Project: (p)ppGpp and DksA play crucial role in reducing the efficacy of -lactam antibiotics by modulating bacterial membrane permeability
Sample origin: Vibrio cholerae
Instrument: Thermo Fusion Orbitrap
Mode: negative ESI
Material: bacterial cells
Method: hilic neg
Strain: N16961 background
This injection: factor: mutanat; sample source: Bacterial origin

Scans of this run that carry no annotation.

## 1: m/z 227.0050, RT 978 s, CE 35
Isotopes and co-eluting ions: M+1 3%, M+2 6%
<mzs>186.0001 166.9832 148.9730 59.0135</mzs>
<intensities>5 21 10 100</intensities>

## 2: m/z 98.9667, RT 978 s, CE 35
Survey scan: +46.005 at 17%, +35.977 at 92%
<mzs>92.5369 70.4107 66.6499 60.9927 59.0135</mzs>
<intensities>21 20 22 100 46</intensities>

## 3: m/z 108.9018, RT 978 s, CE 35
<mzs>100.3343 99.2420 85.1123 84.2692 77.8324 71.9781 68.5801 66.0932 63.4637 60.7494 52.4788 51.5030 51.1882 51.1525</mzs>
<intensities>98 86 80 100 84 92 98 90 90 81 79 87 81 97</intensities>

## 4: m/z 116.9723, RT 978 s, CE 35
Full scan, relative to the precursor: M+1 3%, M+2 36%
<mzs>76.0972 62.9593 59.0134 56.9634</mzs>
<intensities>25 31 100 27</intensities>

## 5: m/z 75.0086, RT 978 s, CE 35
<mzs>75.0082 52.0679</mzs>
<intensities>100 33</intensities>

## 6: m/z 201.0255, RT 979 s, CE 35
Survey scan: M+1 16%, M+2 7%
<mzs>170.0303 156.1689 155.0604 147.9614 99.0178 59.0135</mzs>
<intensities>9 10 10 10 11 100</intensities>

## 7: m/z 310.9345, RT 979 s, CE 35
<mzs>287.4488 254.3246 226.5750 220.2895 214.7189 206.4105 183.0114 118.3911 101.6832 82.2434 68.3334 59.0133 56.5106 53.6291</mzs>
<intensities>36 33 31 34 40 34 39 28 32 33 30 100 34 31</intensities>

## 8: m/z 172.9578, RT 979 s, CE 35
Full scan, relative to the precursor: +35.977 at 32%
<mzs>165.6792 155.3067 154.9468 138.4211 87.3893 78.1459 58.3175 51.2938</mzs>
<intensities>29 30 100 30 30 29 28 27</intensities>

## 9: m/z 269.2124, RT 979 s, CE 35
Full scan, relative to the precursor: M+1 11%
<mzs>269.2114 255.1911 232.2019 164.8482 155.0469 105.1423 73.9413</mzs>
<intensities>100 40 42 42 37 35 34</intensities>

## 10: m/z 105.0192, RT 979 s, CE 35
<mzs>59.0135</mzs>
<intensities>100</intensities>

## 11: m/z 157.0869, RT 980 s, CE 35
<mzs>59.0135</mzs>
<intensities>100</intensities>

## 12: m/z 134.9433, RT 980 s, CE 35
<mzs>99.9253 98.9971 86.8690 84.0462 61.0465 59.0134</mzs>
<intensities>77 58 47 49 56 100</intensities>

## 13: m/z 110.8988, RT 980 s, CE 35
<mzs>102.3471 82.9322 81.7771 80.2971</mzs>
<intensities>91 100 84 79</intensities>

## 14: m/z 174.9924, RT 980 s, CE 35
<mzs>158.4186 138.6966 118.1231 85.6781 81.1644 79.3291 74.6130 65.8446 65.0522 63.3420 60.5989 59.0135 53.4641 51.3335</mzs>
<intensities>20 19 18 16 17 19 18 18 18 22 18 100 17 19</intensities>

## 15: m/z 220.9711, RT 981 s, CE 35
<mzs>138.9170 109.0134 68.0776 59.0134</mzs>
<intensities>34 33 31 100</intensities>

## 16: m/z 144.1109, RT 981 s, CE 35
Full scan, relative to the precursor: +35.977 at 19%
<mzs>128.8686 121.8498 117.8833 116.0379 61.9880</mzs>
<intensities>82 100 98 87 100</intensities>

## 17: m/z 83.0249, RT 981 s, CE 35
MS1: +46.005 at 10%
<mzs>83.0245 63.4305 58.3427 58.2803 56.4637 51.4621</mzs>
<intensities>100 63 75 57 57 69</intensities>

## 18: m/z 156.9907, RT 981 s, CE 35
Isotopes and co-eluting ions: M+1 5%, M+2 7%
<mzs>59.0135</mzs>
<intensities>100</intensities>

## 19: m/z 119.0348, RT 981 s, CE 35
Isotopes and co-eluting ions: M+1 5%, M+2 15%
<mzs>59.0135</mzs>
<intensities>100</intensities>

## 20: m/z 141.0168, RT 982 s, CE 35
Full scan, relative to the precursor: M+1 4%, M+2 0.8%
<mzs>59.0135</mzs>
<intensities>100</intensities>

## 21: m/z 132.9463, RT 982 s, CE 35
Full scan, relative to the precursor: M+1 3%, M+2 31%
<mzs>131.1524 93.8963 62.9647 59.0136 58.0679</mzs>
<intensities>22 20 21 100 23</intensities>

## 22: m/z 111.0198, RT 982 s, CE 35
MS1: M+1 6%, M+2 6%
<mzs>111.0194 102.2423 95.3162 87.6988 76.2360 68.8980 66.6300 58.5291 56.9105</mzs>
<intensities>100 36 38 34 36 37 32 37 41</intensities>

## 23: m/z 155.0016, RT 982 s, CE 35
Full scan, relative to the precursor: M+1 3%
<mzs>59.0135</mzs>
<intensities>100</intensities>

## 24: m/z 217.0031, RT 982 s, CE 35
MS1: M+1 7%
<mzs>174.9920 147.0491 141.8988 59.0135</mzs>
<intensities>25 5 6 100</intensities>

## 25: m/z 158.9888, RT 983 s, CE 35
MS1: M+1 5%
<mzs>61.0176 59.0135</mzs>
<intensities>4 100</intensities>

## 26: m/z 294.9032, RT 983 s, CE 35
<mzs>222.5810 210.4379 206.2802 173.5540 149.3891 79.6687 69.1948 65.7823 60.7759 59.0135 57.6827 57.4483 55.3109 51.0252</mzs>
<intensities>12 9 11 14 9 9 10 9 9 100 11 10 11 8</intensities>

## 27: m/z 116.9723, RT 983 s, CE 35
<mzs>99.9255 75.1045 73.0290 59.0133</mzs>
<intensities>41 28 63 100</intensities>

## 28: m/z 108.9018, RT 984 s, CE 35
<mzs>101.6304 99.5423 84.2036 80.3327 78.5530 74.9548 67.2665 55.8422</mzs>
<intensities>94 100 89 95 93 82 89 91</intensities>

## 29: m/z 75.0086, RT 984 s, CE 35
<mzs>75.0082 54.1750</mzs>
<intensities>100 29</intensities>

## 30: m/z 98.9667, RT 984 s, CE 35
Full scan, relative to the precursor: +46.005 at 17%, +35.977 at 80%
<mzs>71.8826 60.9926 59.0134</mzs>
<intensities>22 100 34</intensities>

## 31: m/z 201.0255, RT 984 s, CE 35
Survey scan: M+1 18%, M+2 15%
<mzs>161.8596 153.1204 95.0122 59.0135</mzs>
<intensities>12 13 12 100</intensities>

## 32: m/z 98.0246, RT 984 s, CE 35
<mzs>98.0243 92.9294 84.4083 65.3318 65.2649 54.6465 54.0466</mzs>
<intensities>96 80 77 91 100 92 73</intensities>

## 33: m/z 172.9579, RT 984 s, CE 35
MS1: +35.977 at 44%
<mzs>154.9467 108.7861 103.9398 103.5827 91.1885 74.8452</mzs>
<intensities>100 34 31 32 33 31</intensities>

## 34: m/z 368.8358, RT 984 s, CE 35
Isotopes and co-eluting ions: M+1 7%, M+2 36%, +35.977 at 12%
<mzs>236.7532 177.0107 132.9460 106.1431 61.0586</mzs>
<intensities>79 75 100 88 85</intensities>

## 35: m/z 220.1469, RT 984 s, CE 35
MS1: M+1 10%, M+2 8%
<mzs>220.1466 205.1230 166.9832 150.1940 150.0009 134.9294 59.0134 56.9915</mzs>
<intensities>100 69 60 44 66 44 95 43</intensities>

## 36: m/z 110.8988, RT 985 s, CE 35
<mzs>107.8859 91.3703 90.6046 87.5416 74.9436 74.5448 66.5534 57.5699</mzs>
<intensities>78 74 88 79 77 87 100 80</intensities>

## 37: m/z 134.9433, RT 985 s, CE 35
<mzs>99.9253 68.9059 64.0641 59.0134 55.0130</mzs>
<intensities>56 56 56 100 48</intensities>

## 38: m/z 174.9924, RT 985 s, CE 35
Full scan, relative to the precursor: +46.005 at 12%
<mzs>167.6936 166.2968 118.5829 116.4152 95.4238 94.6732 94.4574 83.9269 75.2802 74.2424 72.3783 62.5784 61.6985 59.0136 57.1211 52.6199</mzs>
<intensities>18 17 18 19 16 19 17 17 17 19 18 16 17 100 19 18</intensities>

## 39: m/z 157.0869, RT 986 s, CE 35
<mzs>59.0135</mzs>
<intensities>100</intensities>

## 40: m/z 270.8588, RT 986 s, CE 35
<mzs>131.0133 74.0568 59.0133 53.9057 51.9833</mzs>
<intensities>85 88 100 80 73</intensities>

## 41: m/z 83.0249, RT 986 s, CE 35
<mzs>83.0246 68.0012 63.9723 58.1006 52.4527</mzs>
<intensities>94 100 97 87 94</intensities>

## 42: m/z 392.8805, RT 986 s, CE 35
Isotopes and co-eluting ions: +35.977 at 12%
<mzs>314.1678 245.9071 209.6736 60.6336 59.0134 56.4441 55.6962 54.6396 51.6336</mzs>
<intensities>16 22 18 17 100 17 18 18 18</intensities>

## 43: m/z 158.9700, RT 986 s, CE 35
<mzs>61.0175 59.0135</mzs>
<intensities>5 100</intensities>

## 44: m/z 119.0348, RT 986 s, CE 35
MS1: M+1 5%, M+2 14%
<mzs>59.0135</mzs>
<intensities>100</intensities>

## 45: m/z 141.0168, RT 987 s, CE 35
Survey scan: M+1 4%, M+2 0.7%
<mzs>59.0135</mzs>
<intensities>100</intensities>

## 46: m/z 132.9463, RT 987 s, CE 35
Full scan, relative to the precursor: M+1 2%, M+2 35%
<mzs>114.4139 101.8765 72.5152 63.7463 59.0136 53.2665</mzs>
<intensities>15 14 16 14 100 16</intensities>

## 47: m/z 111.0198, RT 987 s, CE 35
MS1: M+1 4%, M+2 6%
<mzs>111.0194 100.1839 80.5507 78.4423 63.5887 63.2239 62.2732 54.5906 53.2783</mzs>
<intensities>100 47 50 40 42 45 39 39 36</intensities>

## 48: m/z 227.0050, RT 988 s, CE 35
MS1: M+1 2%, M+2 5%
<mzs>166.9831 148.9731 71.0605 59.0135</mzs>
<intensities>23 11 5 100</intensities>

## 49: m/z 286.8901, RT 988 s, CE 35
<mzs>227.2012 115.1169 114.9456 50.9767</mzs>
<intensities>100 48 41 46</intensities>

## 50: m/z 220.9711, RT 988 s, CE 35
<mzs>207.1900 203.8655 192.8733 150.0002 131.9023 88.1186 59.0135</mzs>
<intensities>44 43 41 52 43 42 100</intensities>

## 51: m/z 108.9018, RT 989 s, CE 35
<mzs>105.0770 103.9951 98.2115 94.3750 78.6594 73.4429 71.8035 65.7530 62.0984 55.8366 52.8668</mzs>
<intensities>96 81 82 92 83 81 84 100 77 84 86</intensities>

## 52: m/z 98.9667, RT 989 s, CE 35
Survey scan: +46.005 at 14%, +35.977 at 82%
<mzs>89.7995 85.1786 82.1324 72.2761 60.9927 59.0133</mzs>
<intensities>22 20 21 23 100 25</intensities>

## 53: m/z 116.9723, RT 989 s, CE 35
<mzs>108.9461 99.9254 73.0289 59.0135</mzs>
<intensities>48 50 56 100</intensities>

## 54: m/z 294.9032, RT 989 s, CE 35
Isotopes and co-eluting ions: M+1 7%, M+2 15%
<mzs>278.9604 247.9116 232.1512 170.1838 129.9978 94.9115 79.0339 79.0084 59.0135 56.0400 52.9958</mzs>
<intensities>12 15 12 12 12 13 12 12 100 11 11</intensities>

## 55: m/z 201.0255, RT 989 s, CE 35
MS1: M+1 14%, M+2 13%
<mzs>193.3740 134.4102 114.2328 98.5597 93.1301 90.5917 75.6824 74.9235 72.1276 60.6143 59.0135 56.1471 55.6984 55.2914 51.6317</mzs>
<intensities>16 13 13 13 13 14 12 16 13 14 100 14 16 13 13</intensities>

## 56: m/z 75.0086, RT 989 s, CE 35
<mzs>75.0082 73.0493 68.7596 66.2205 58.1151 56.9073 53.5328 50.3048</mzs>
<intensities>100 43 44 45 41 38 37 38</intensities>

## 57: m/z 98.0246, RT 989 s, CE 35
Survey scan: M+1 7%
<mzs>90.3929 87.5759 75.0706 71.4113 69.3597 60.9282 59.6689 58.5833 51.5760</mzs>
<intensities>98 90 84 91 100 93 91 88 84</intensities>

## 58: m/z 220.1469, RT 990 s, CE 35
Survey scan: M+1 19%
<mzs>220.1464 167.4758 163.2470 108.4814 98.1988 94.4454 76.2632 71.3737 67.2392 60.4349 59.0133 55.2734 50.5090</mzs>
<intensities>100 25 26 25 22 21 26 28 28 25 28 25 22</intensities>

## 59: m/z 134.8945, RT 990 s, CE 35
<mzs>131.1812 123.5133 121.8875 90.5735 76.3505 69.4494 59.0134 57.2481</mzs>
<intensities>39 43 33 38 36 39 100 41</intensities>

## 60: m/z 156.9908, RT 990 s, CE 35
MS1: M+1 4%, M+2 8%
<mzs>59.0135</mzs>
<intensities>100</intensities>

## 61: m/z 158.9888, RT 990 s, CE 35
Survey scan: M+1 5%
<mzs>61.0176 59.0135</mzs>
<intensities>7 100</intensities>

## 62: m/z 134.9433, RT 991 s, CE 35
<mzs>107.0495 99.9249 95.0377 59.0134</mzs>
<intensities>42 66 42 100</intensities>

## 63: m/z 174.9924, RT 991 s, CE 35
<mzs>171.9186 132.9814 71.0907 59.0136</mzs>
<intensities>15 17 17 100</intensities>
